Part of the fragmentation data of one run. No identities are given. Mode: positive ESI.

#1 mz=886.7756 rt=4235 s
mz: 869.911 869.240 851.951 615.629 603.606 601.604 589.589 587.652 575.603 561.597
relative abundance: 100.0 15.3 16.0 31.5 11.6 77.0 97.5 95.0 20.4 11.7

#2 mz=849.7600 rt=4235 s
mz: 832.886 604.653 603.670 579.644 578.656 577.629 576.623 575.653 550.605 549.605
relative abundance: 29.1 41.7 17.2 6.7 27.6 12.0 22.0 10.5 100.0 57.7

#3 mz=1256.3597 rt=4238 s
mz: 1238.323 1196.276 710.019 697.585 695.793 669.727 648.837 641.839 608.839 528.418
relative abundance: 27.6 11.1 8.7 23.6 11.4 100.0 46.6 13.1 13.5 9.2

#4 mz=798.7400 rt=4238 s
mz: 782.005 780.983 553.598 552.615 551.607 525.577 524.568 523.587 497.543 496.548
relative abundance: 2.5 5.4 66.1 52.7 14.1 100.0 90.0 26.6 4.3 3.0

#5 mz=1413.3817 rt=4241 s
mz: 1396.488 1253.415 1164.884 837.847 829.864 823.503 806.118 805.166 778.032 711.698
relative abundance: 21.5 21.1 26.2 25.1 16.5 16.1 84.6 100.0 15.7 20.3

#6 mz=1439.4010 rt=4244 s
mz: 1421.520 1320.253 1045.299 879.076 877.611 864.771 836.802 831.809 807.727 590.703
relative abundance: 100.0 48.2 39.5 64.1 40.7 54.5 54.4 57.5 35.6 37.0

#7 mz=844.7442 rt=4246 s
mz: 829.292 826.851 752.010 608.672 400.441 344.972 184.073 132.070 115.002 111.020
relative abundance: 4.3 11.4 4.8 11.7 3.9 3.8 100.0 5.4 4.0 4.0

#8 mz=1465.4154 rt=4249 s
mz: 1448.519 1447.602 1409.478 1128.029 892.943 878.583 877.364 821.585 819.919 435.484
relative abundance: 89.4 60.4 47.5 49.9 42.2 100.0 68.9 52.3 46.4 43.0

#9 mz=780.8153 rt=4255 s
mz: 763.938 762.887 761.857 745.928 727.982 724.896 722.911 715.973 673.983 390.286
relative abundance: 26.3 100.0 34.8 34.7 23.7 31.5 20.1 32.9 20.2 29.5

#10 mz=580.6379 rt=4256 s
mz: 563.802 562.786 296.366
relative abundance: 22.1 100.0 13.6

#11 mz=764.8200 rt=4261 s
mz: 747.898 746.908 746.119 729.898 728.897 711.854 709.714 689.938 689.036 608.775
relative abundance: 100.0 52.8 9.5 52.7 7.1 19.7 5.4 6.9 4.8 9.5

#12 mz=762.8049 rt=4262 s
mz: 744.788 203.139 186.076 185.077 184.073 155.118 123.117 113.096 111.117 109.101
relative abundance: 7.6 13.7 8.1 22.0 100.0 4.4 4.9 5.0 4.2 4.2

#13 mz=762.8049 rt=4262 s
mz: 745.869 744.902 743.962 727.888 709.917 706.778 704.791 577.699 339.304 184.008
relative abundance: 100.0 52.7 8.3 33.5 5.1 7.7 4.0 5.4 3.9 4.6

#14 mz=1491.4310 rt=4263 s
mz: 1473.547 1447.594 1431.473 1418.662 1364.497 1329.300 1193.202 1036.187 888.882 881.201
relative abundance: 92.2 66.8 59.9 52.8 48.4 46.9 61.5 71.8 72.6 100.0

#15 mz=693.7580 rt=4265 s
mz: 676.867 675.775 674.856 647.927 646.896 608.813 357.416 356.422 301.325 300.367
relative abundance: 100.0 91.1 26.2 12.3 12.2 13.3 39.6 57.2 19.3 34.9

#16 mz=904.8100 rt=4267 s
mz: 888.029 651.726 649.713 625.631 623.625 606.651 605.637 604.630 603.629 599.693
relative abundance: 78.8 18.4 21.8 55.0 100.0 27.7 41.7 31.2 25.8 17.6

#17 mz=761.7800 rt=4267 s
mz: 743.788 648.698 185.076 184.073 155.118
relative abundance: 2.2 3.1 12.7 100.0 4.1

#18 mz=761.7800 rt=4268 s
mz: 744.959 743.879 743.047 729.949 725.879 705.859 648.791 606.783 185.106 184.073
relative abundance: 33.4 100.0 17.3 7.4 10.8 18.2 38.3 15.3 8.1 45.7

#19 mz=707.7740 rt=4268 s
mz: 689.728 623.689 622.694 619.695 618.686 577.654 300.324 184.073 171.116 95.086
relative abundance: 24.2 18.1 22.2 27.3 30.3 27.6 17.7 100.0 24.9 17.9

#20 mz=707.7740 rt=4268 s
mz: 690.853 689.922 688.937 672.855 651.833 648.021 623.925 618.858 577.776 300.356
relative abundance: 56.4 100.0 39.2 10.8 9.5 13.4 9.5 13.4 12.8 19.2

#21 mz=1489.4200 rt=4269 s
mz: 1472.017 1449.896 1428.729 904.723 881.140 879.963 875.924 609.777 608.827 606.902
relative abundance: 55.2 68.8 33.5 42.5 91.2 100.0 39.1 88.2 65.4 65.3

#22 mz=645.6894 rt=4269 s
mz: 627.795 589.740 575.735 561.728 519.680 477.660 393.425 365.443 351.408 165.157
relative abundance: 100.0 17.3 11.6 12.0 9.8 8.5 9.8 8.4 9.5 10.4

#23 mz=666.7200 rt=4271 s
mz: 358.395 357.392 356.389 354.401 353.397 352.395 339.381 338.380 311.294 282.316
relative abundance: 46.0 100.0 94.3 17.4 38.1 17.4 17.9 20.1 13.3 14.2

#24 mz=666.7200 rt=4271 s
mz: 649.782 648.816 647.916 631.820 610.695 607.868 606.933 357.439 356.429 338.377
relative abundance: 22.3 71.5 46.4 11.4 15.7 16.9 12.7 100.0 88.0 11.6

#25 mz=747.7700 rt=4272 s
mz: 730.958 729.929 729.006 711.894 691.741 687.921 634.848 606.794 477.472 243.180
relative abundance: 10.1 100.0 17.6 14.6 7.9 6.5 5.8 34.4 7.3 6.0

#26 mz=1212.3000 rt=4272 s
mz: 1194.399 1152.397 653.561 652.729 625.670 624.637 608.742 606.778 604.760 597.602
relative abundance: 29.4 15.8 26.3 24.6 45.7 51.1 100.0 70.2 67.7 12.6

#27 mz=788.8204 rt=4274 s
mz: 772.859 771.941 770.949 753.906 561.612 553.828 535.598 521.487 243.189 184.099
relative abundance: 37.2 100.0 25.3 16.1 26.0 9.8 29.4 11.1 8.0 11.6

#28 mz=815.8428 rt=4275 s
mz: 799.751 798.990 797.941 779.986 759.791 757.946 755.931 587.712 561.607 184.028
relative abundance: 8.1 5.5 100.0 17.2 41.9 12.5 5.9 5.6 18.8 19.9

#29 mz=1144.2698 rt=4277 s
mz: 1127.151 1126.183 1088.142 1084.436 1061.378 1033.136 891.733 805.992 583.571 582.591
relative abundance: 37.6 100.0 55.6 40.2 24.9 38.0 25.9 58.4 40.7 80.0

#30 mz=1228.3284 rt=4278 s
mz: 1210.295 1168.296 667.690 653.724 652.691 625.690 624.484 622.706 620.788 608.870
relative abundance: 31.9 14.7 22.8 39.8 35.6 33.0 51.5 14.5 100.0 82.9

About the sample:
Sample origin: Homo sapiens
MS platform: LTQ Orbitrap Velos
Method: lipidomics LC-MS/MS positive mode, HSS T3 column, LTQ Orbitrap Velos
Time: 36 h
Treatment: mock infection
Material: primary human airway epithelial cells
Project: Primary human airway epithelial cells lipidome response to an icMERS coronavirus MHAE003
